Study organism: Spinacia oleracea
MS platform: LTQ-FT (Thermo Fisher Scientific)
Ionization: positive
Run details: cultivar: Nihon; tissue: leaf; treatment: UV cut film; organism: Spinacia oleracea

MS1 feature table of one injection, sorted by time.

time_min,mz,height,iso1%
37.00,515.322,2.8e5,25
37.00,659.366,1.2e5,33
37.00,353.269,8.5e4,20
37.00,1370.774,7.8e4,62
37.00,338.687,5.9e4,26
37.00,736.413,4.1e4,29
37.00,225.796,3.4e4,-
37.03,253.086,2.1e6,13
37.03,505.166,1.6e5,33
37.03,929.456,8.2e4,68
37.03,126.543,5.8e4,-
37.03,1285.652,5.8e4,81
37.03,552.844,3.8e4,-
37.05,614.260,3.7e4,-
37.05,552.836,3.5e4,-
37.39,599.411,6.2e4,46
37.42,476.278,1.8e5,22
37.42,962.563,4.4e4,59
37.45,487.291,2.9e5,23
37.45,504.318,1.0e5,28
37.45,325.238,3.3e4,19
37.45,973.576,3.2e4,58
37.60,364.321,5.1e5,22
37.82,540.613,8.2e4,-
38.05,476.278,5.5e5,21
38.42,679.392,3.9e4,40
38.89,620.365,4.1e4,32
39.03,518.325,2.8e5,28
39.09,235.181,1.5e5,-
39.17,679.391,6.9e4,34
39.17,696.418,3.3e4,35
39.40,423.275,4.2e5,21
39.40,620.365,1.3e5,36
39.40,845.543,3.5e4,54
39.74,1102.823,5.4e4,27
39.77,518.325,7.7e5,23
39.77,1103.325,3.4e4,16
39.79,1102.572,4.3e4,124
39.79,995.613,3.8e4,56
39.79,1126.604,3.2e4,64
39.84,478.293,4.9e5,22
39.94,599.411,1.9e5,39
40.00,637.381,4.4e4,34
40.03,655.391,3.0e5,31
40.03,672.418,9.7e4,29
40.09,235.181,1.3e5,-
40.44,235.181,1.6e5,15
40.52,478.293,7.6e5,20
40.52,955.583,4.5e4,43
40.52,342.337,3.8e4,24
40.74,515.322,7.4e4,29
40.74,497.312,6.9e4,31
40.74,532.349,5.9e4,25
40.89,235.181,1.3e5,-
40.95,655.391,2.6e5,31
40.95,672.418,1.2e5,29
40.95,493.338,3.6e4,31
41.34,515.322,7.8e5,23
41.34,532.349,2.5e5,26
41.34,1029.640,1.8e5,68
41.34,353.269,1.2e5,17
41.34,1046.667,1.1e5,58
41.34,1123.600,5.7e4,70
41.37,1101.700,9.2e4,-
41.40,497.312,1.0e5,30
41.43,423.275,4.8e4,24
41.43,759.575,4.1e4,-
41.61,758.572,8.8e4,-
41.74,583.415,7.6e5,38
41.85,454.294,4.0e4,26
42.16,520.341,3.1e5,27
42.24,235.181,1.4e5,15
42.44,235.181,1.3e5,-
42.64,235.181,1.2e5,-
42.80,454.293,8.8e5,18
42.80,907.581,7.4e4,41
43.15,480.309,3.6e4,24
43.18,520.340,5.2e5,25
43.45,760.587,5.6e5,-
43.98,788.620,5.6e4,-
44.06,480.309,1.3e5,22
44.06,762.594,5.7e4,-
44.47,761.590,2.3e5,-
44.47,786.603,1.9e5,-
44.47,756.556,4.3e4,-
44.77,787.606,8.8e4,-
45.21,783.575,3.8e4,-
45.74,540.948,6.1e4,8
45.95,782.572,7.2e4,-
47.21,1132.744,3.2e4,-
48.09,235.181,1.1e5,-
48.39,784.588,6.7e4,49
48.99,496.341,6.2e4,23
50.24,338.342,6.1e4,23
50.36,338.342,5.4e4,26
50.49,1102.703,6.2e4,-
50.51,609.282,3.5e5,-
50.51,376.039,2.6e5,15
50.51,235.181,1.8e5,-
50.51,380.033,7.2e4,15
50.51,871.576,4.1e4,65
50.51,308.001,3.9e4,20
50.51,872.772,3.7e4,57
50.54,619.438,3.2e4,49
50.57,1139.656,1.2e5,66
50.66,235.181,1.3e5,-
50.95,235.181,1.3e5,-
51.08,619.437,4.3e4,44
51.78,308.001,3.2e4,-
51.97,235.181,1.3e5,16
52.65,1125.689,8.7e4,-
52.78,1123.680,3.8e5,67
52.94,235.181,1.4e5,16
53.29,617.421,1.1e5,44
53.32,599.410,4.8e5,37
53.41,235.181,1.1e5,18
53.63,601.427,6.1e4,41
53.66,583.416,3.5e4,47
53.69,615.406,3.4e4,42
53.97,235.181,1.2e5,16
54.57,585.453,6.0e4,40
54.67,926.587,6.9e4,-
54.77,1132.743,4.5e4,71
54.81,927.590,3.8e4,30
55.04,540.614,4.8e5,87
55.04,235.181,1.8e5,15
55.04,818.416,7.0e4,74
55.04,270.145,4.5e4,-
55.06,810.416,2.3e6,78
55.06,1101.702,2.4e5,61
55.06,405.207,8.4e4,-
55.06,350.118,7.4e4,18
55.06,405.458,6.4e4,-
55.06,1360.768,4.7e4,151
55.06,691.060,3.3e4,-
55.06,614.275,3.2e4,-
55.09,609.282,1.8e6,32
55.09,308.001,3.0e5,12
55.09,311.995,7.5e4,11
55.09,304.640,4.2e4,22
55.09,270.313,3.2e4,-
